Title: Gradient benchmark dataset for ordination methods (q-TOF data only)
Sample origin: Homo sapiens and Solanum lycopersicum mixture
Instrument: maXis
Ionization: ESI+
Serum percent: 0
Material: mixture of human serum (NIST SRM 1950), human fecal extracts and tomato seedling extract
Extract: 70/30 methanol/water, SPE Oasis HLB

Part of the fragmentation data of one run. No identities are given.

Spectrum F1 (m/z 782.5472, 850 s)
126.025:5 184.073:100 185.079:5 339.269:6 464.283:32 465.289:13

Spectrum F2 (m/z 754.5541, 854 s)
181.085:5 184.073:84 195.098:10 295.117:4 362.803:4 371.243:5 433.298:7 436.284:5 454.287:9 520.334:5 736.552:4 751.446:4 751.522:6 752.541:9 754.562:100

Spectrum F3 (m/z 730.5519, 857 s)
159.118:10 161.131:9 175.148:7 184.074:24 201.164:12 203.141:9 215.179:23 229.159:7 243.171:11 243.210:9 252.157:9 295.241:8 304.189:8 319.241:7 321.260:16 339.268:42 340.272:10 412.285:16 413.298:7 414.301:100 415.304:21 686.438:8

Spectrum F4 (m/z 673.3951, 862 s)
184.069:7 213.165:4 308.296:100 309.297:14 334.085:15 335.094:6 355.267:5 641.382:6 642.377:5 643.370:5 671.377:4

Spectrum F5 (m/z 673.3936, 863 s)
184.073:7 308.293:100 309.298:21 316.070:5 334.086:11 336.083:6 348.082:4 357.280:7 641.369:13 642.375:7

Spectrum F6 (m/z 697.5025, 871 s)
252.270:9 264.267:100 265.268:9 282.277:16 401.266:14 520.507:14 697.501:20

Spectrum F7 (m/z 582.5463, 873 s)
111.079:6 197.134:6 203.147:4 252.273:13 264.268:100 265.271:24 267.132:4 282.276:29 283.281:6 309.205:4 528.514:5 558.024:15 580.421:5

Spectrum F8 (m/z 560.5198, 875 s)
81.070:8 95.086:8 106.075:7 181.083:12 209.072:8 265.219:8 267.124:8 360.225:9 560.521:100

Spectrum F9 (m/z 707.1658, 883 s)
134.982:3 167.055:3 184.072:3 223.063:7 224.065:4 225.063:4 285.008:5 286.011:3 299.061:5 300.059:3 301.061:6 355.069:7 356.073:7 357.069:14 358.067:4 359.027:6 360.030:3 361.026:4 373.097:3 431.087:4 607.398:3 707.169:100

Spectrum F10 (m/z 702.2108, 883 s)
149.045:8 167.055:11 223.063:49 225.043:26 267.000:12 281.053:13 285.009:38 286.011:11 297.082:8 299.061:60 300.063:16 341.019:14 355.070:100 356.072:33 357.066:15 359.028:42 360.031:14 361.028:12 371.102:20 372.099:8 429.087:21 430.089:9

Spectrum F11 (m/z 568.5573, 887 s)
88.074:9 109.103:9 123.040:8 165.089:20 193.091:8 236.247:6 249.068:6 262.250:12 282.279:13 283.265:41 284.292:90 285.241:6 285.296:16 299.311:11 302.306:7 310.311:20 311.294:100 312.324:67 313.327:16 324.669:6 327.332:6 568.566:86

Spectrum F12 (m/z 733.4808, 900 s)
111.078:7 134.948:9 134.980:70 147.116:12 184.073:18 205.015:7 245.220:8 263.236:18 264.241:6 453.234:20 454.293:21 455.303:9 471.248:8 599.507:76 600.508:31 601.521:9 621.483:100 622.490:54 623.493:18 639.493:6 730.432:7 731.518:8

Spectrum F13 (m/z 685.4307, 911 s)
121.103:1 147.117:1 169.023:1 261.218:1 313.275:2 335.257:1 403.280:1 573.486:6 574.494:2 685.434:100

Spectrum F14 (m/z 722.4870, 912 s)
439.206:8 495.265:35 496.264:16 551.328:45 552.331:18 595.476:5 607.389:33 608.393:15 663.453:17 664.457:10 685.435:100

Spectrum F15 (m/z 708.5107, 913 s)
95.085:6 109.101:5 134.981:33 263.236:6 439.200:17 495.263:100 496.270:24 551.249:5 551.328:96 552.332:44 553.339:8 573.488:16 574.504:6 595.466:35 596.468:15 599.501:29 600.512:5 607.390:95 608.392:35 609.399:10 663.451:52 664.457:31

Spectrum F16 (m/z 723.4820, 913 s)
439.202:5 495.264:16 496.269:6 551.327:18 552.333:5 607.391:15 608.392:5 663.451:7 685.434:100 686.438:20

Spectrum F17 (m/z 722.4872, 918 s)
439.202:16 440.207:4 495.265:81 496.268:27 551.328:74 552.333:25 553.334:5 607.391:55 608.393:23 663.453:27 664.458:13 685.435:100

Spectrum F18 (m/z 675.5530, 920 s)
135.116:8 147.117:5 149.133:5 189.165:4 193.126:5 201.164:5 215.178:10 221.153:8 229.195:6 247.170:7 247.243:7 261.185:11 265.254:7 283.264:4 311.272:7 321.256:6 339.265:15 340.273:5 357.278:100 358.282:30 435.284:11 590.476:9

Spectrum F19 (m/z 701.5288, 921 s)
323.255:8 401.266:100 402.268:22 403.272:5 495.269:6 573.495:5 698.535:22 699.483:5 699.540:17 701.533:89

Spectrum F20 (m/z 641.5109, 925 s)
123.044:9 135.119:6 323.263:6 324.242:7 449.291:5 641.514:100

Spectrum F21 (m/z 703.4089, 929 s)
134.982:19 175.140:8 228.147:13 321.241:8 322.242:13 356.070:8 401.267:31 402.271:11 483.225:8 495.257:10 497.284:21 564.495:9 573.489:35 595.469:18 645.365:15 646.379:12 671.387:100 672.388:34 700.526:25 701.426:18 701.525:23 703.407:48

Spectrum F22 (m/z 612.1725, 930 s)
149.046:23 167.056:26 221.088:17 239.096:67 240.097:11 241.091:12 267.000:18 267.999:14 281.054:11 285.008:77 286.011:14 287.007:17 299.059:74 300.059:11 344.977:16 355.069:100 356.071:22 357.069:32 400.988:9 415.038:11 418.999:18 420.000:11

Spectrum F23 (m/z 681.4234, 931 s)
439.206:30 457.176:8 481.216:18 482.216:12 495.264:100 496.271:33 513.240:40 514.247:12 535.294:10 537.273:29 551.327:75 552.333:26 569.300:34 570.304:12 573.486:13 591.361:9 607.391:55 608.390:19 609.399:10 625.362:16 663.457:23 664.462:11

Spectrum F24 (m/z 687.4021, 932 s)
685.435:100

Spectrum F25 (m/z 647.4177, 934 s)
123.042:5 221.146:3 237.105:3 379.295:3 423.171:8 430.378:7 476.351:3 479.179:4 479.237:13 480.236:8 530.465:3 535.304:15 536.306:6 537.280:3 591.360:6 592.313:3 592.364:4 645.354:4 645.510:9 647.422:100

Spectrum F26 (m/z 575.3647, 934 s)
111.118:5 124.006:7 125.133:4 134.104:6 137.056:5 197.082:4 209.055:77 210.056:10 252.269:7 334.241:32 352.209:4 352.254:17 353.246:5 475.352:100 476.355:34 477.362:4 493.361:4 558.463:4 573.456:9 575.368:6

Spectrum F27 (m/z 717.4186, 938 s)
149.137:7 175.149:14 191.144:10 201.162:11 323.273:10 339.281:13 402.285:16 403.293:9 414.294:25 415.305:14 416.312:23 497.274:34 514.241:11 660.344:7 669.406:100 670.411:63 671.422:24 681.508:9 687.422:9 702.401:87 703.410:33 704.403:12

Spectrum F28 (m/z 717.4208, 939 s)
228.148:8 402.285:16 403.292:4 414.295:7 416.307:9 417.309:7 441.217:7 481.249:12 497.276:22 498.281:5 514.238:8 613.339:6 669.403:96 670.409:50 671.414:15 687.410:13 688.420:5 702.402:100 703.402:48 704.409:10 715.544:6 717.423:12

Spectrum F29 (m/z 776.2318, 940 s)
167.057:7 223.065:25 224.067:13 225.040:7 281.050:11 285.008:19 297.083:9 299.062:50 300.063:16 341.018:13 355.067:100 356.071:30 357.068:21 359.029:33 360.026:9 371.100:31 372.099:10 373.084:7 429.085:16 430.085:7 669.399:7 702.396:11

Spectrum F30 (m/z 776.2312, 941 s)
167.055:9 223.062:50 224.061:9 225.045:14 281.048:14 285.012:30 286.009:8 297.084:11 299.062:49 300.062:15 341.018:12 355.069:100 356.071:33 357.066:18 359.029:51 360.027:18 371.100:27 372.101:7 373.096:9 429.088:19 430.088:12 445.125:8

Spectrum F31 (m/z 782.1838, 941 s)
167.055:4 184.071:6 223.067:7 225.059:4 281.049:3 285.014:3 286.007:3 299.062:6 301.062:6 302.064:4 355.074:5 356.072:10 357.066:16 358.066:8 359.058:5 360.025:3 361.016:5 363.034:3 372.096:5 374.098:4 431.089:3 782.188:100

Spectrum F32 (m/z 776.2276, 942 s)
167.056:12 223.063:34 224.064:7 225.043:14 266.997:8 281.051:16 285.010:23 297.082:9 299.062:50 300.062:9 341.019:12 355.069:100 356.070:34 357.069:17 359.028:40 360.029:15 361.025:8 371.102:25 372.102:9 373.087:7 429.090:19 430.090:10

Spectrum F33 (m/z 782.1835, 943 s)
184.072:5 223.063:7 225.059:5 227.047:4 285.004:5 287.009:5 299.060:8 300.061:7 301.056:6 355.066:9 356.073:10 357.067:15 358.070:11 359.027:4 359.066:5 360.029:5 361.031:6 362.026:4 372.104:3 373.099:5 432.083:4 782.185:100

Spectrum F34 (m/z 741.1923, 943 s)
149.044:18 167.055:37 221.083:14 225.043:31 239.095:35 281.050:26 285.006:17 299.061:100 300.062:21 301.058:18 341.022:12 344.978:16 355.069:13 356.068:14 359.029:40 415.040:19 461.287:30 462.290:18 583.315:11 639.377:15 695.436:11 739.541:62

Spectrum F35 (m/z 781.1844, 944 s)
167.061:5 223.064:16 224.065:8 225.044:6 285.009:6 287.003:8 299.063:21 300.062:8 301.061:13 341.018:4 355.071:29 356.067:22 357.067:39 358.067:10 359.027:13 360.032:9 361.025:13 362.027:7 371.102:5 373.101:5 431.086:6 781.186:100

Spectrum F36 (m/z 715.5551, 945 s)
135.117:12 147.115:8 149.130:12 189.164:8 195.137:19 203.178:8 341.279:8 357.279:66 358.284:21 359.289:33 360.300:20 414.304:12 415.304:12 416.311:8 497.277:20 514.241:8 669.403:72 670.419:23 702.328:8 702.403:100 703.406:22 715.552:12

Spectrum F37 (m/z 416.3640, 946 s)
150.067:17 151.075:100 152.081:14 164.085:4 177.088:5 191.107:32 192.108:4 416.363:17

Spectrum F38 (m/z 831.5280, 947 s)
437.273:6 795.554:100 796.559:36 797.552:12

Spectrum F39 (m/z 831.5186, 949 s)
437.265:9 771.548:4 773.577:4 795.424:5 795.487:7 795.551:100 796.557:43 797.571:12 829.504:5 829.566:5 831.524:14

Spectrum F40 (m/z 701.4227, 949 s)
113.057:2 195.105:2 221.073:2 255.123:1 403.275:2 497.280:1 573.474:2 574.504:1 589.288:2 643.528:2 645.368:3 671.382:3 699.529:4 699.628:2 701.429:100

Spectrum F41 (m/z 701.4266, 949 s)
119.080:1 123.040:1 151.821:1 195.098:1 295.177:1 313.275:1 451.200:1 573.492:3 607.386:1 641.437:1 643.520:1 671.387:1 698.451:1 698.560:1 699.525:2 701.429:100

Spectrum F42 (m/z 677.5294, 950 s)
357.288:10 377.214:7 377.265:100 378.268:13 379.273:7 437.189:16 439.195:6 493.250:50 494.243:13 495.267:34 549.314:79 550.318:15 551.328:27 552.334:11 605.380:54 606.377:30 607.393:10 617.519:8 661.431:38 662.445:10 663.450:8 677.531:99

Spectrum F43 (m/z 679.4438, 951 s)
323.253:12 377.266:100 378.269:34 437.191:10 438.201:7 439.203:15 493.248:43 494.255:13 495.264:53 496.270:8 549.312:93 550.314:35 551.319:24 552.324:10 605.372:76 606.372:22 607.385:27 608.391:7 661.440:36 662.444:24 663.456:12 677.532:66

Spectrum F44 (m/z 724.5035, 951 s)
495.266:11 549.313:5 551.326:8 605.374:11 606.375:5 607.394:6 661.438:12 662.444:5 663.452:6 685.437:100 686.442:33

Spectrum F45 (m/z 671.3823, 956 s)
195.095:2 201.167:3 215.178:2 309.235:2 319.216:2 339.267:7 340.278:3 377.266:6 414.300:11 415.308:3 547.499:2 611.491:2 636.469:2 669.468:2 669.517:3 671.382:100

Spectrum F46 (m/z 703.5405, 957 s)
134.982:4 403.282:14 404.284:5 573.494:7 595.466:6 701.427:100 703.546:9

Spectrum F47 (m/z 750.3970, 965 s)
237.114:5 693.347:4 709.260:6 709.381:100 710.383:38 711.385:64 712.400:12

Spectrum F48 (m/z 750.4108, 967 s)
709.379:100 710.382:55 711.375:65 712.392:16

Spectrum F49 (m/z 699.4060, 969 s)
115.078:3 177.078:4 213.162:4 239.186:4 239.237:3 259.126:3 321.248:5 323.162:4 339.260:5 370.197:3 401.271:4 415.245:3 419.252:10 420.260:5 511.266:3 573.498:3 575.502:7 623.386:3 629.473:3 630.494:3 697.535:31 699.415:100

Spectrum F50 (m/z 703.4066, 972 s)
134.980:6 228.151:5 483.226:10 573.485:6 595.466:7 631.311:4 645.364:13 646.365:6 671.382:100 672.386:33 673.394:9 685.394:9 686.410:4 700.414:16 701.430:39 703.411:17

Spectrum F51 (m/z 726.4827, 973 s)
148.995:4 591.363:7 647.420:20 648.422:10 685.435:100 686.437:49 687.446:11

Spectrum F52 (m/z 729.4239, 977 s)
301.209:4 451.221:4 647.422:6 648.429:4 683.425:15 684.426:5 685.433:85 686.437:66 687.446:19 729.426:100

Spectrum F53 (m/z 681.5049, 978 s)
131.082:9 255.126:11 261.214:10 319.224:9 401.264:100 402.270:21 403.284:9 439.207:17 493.251:15 494.248:8 495.266:38 496.277:25 551.329:56 552.325:20 573.484:11 607.387:21 608.395:9 621.488:20 625.369:10 663.436:14 664.439:12 681.500:61

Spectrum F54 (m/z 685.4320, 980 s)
105.065:1 113.000:1 135.109:1 193.085:1 239.249:1 245.168:2 261.219:1 262.228:1 313.270:1 401.268:2 402.273:3 405.214:2 573.489:4 574.483:2 669.495:5 670.503:2 671.495:1 682.521:2 683.426:1 683.475:1 683.559:8 685.435:100

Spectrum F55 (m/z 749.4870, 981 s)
87.095:6 165.094:9 221.114:5 277.209:6 349.270:5 401.218:6 401.266:67 402.271:30 403.270:6 549.297:7 621.478:8 651.373:5 681.506:100 682.502:43 683.573:5 709.380:88 710.392:45 711.259:6 711.387:20 746.474:7 747.498:8

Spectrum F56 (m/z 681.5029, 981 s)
401.266:100 402.272:25 403.273:4 495.268:4 551.327:6 681.508:75

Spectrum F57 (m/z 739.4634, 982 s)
95.079:4 225.039:5 237.112:5 401.264:48 402.244:5 402.272:13 681.425:6 681.506:100 682.507:38 683.506:15 685.544:4 736.494:5 737.442:6 737.542:10

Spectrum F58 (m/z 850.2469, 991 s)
167.057:6 223.063:27 225.043:11 239.095:6 281.048:12 285.012:16 286.010:6 297.087:7 299.061:40 300.064:8 301.063:6 355.069:100 356.071:39 357.076:14 359.025:37 361.030:6 371.102:30 372.105:10 373.103:7 415.038:9 429.087:19 430.086:10

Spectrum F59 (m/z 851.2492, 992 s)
167.058:10 223.064:22 224.065:8 225.044:10 239.094:11 267.003:7 281.052:10 285.011:24 297.080:11 299.062:35 300.059:10 341.020:10 355.070:100 356.068:31 357.068:20 359.029:33 360.033:12 371.100:34 373.091:10 429.085:20 430.085:7 445.123:9

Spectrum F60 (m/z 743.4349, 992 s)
179.066:4 189.005:4 253.110:3 301.209:3 344.288:3 381.183:4 444.240:4 467.250:5 573.479:4 603.478:4 616.428:4 683.420:5 684.424:5 702.401:14 703.396:7 730.242:4 739.551:4 740.545:11 741.450:12 741.540:6 741.670:3 743.442:100
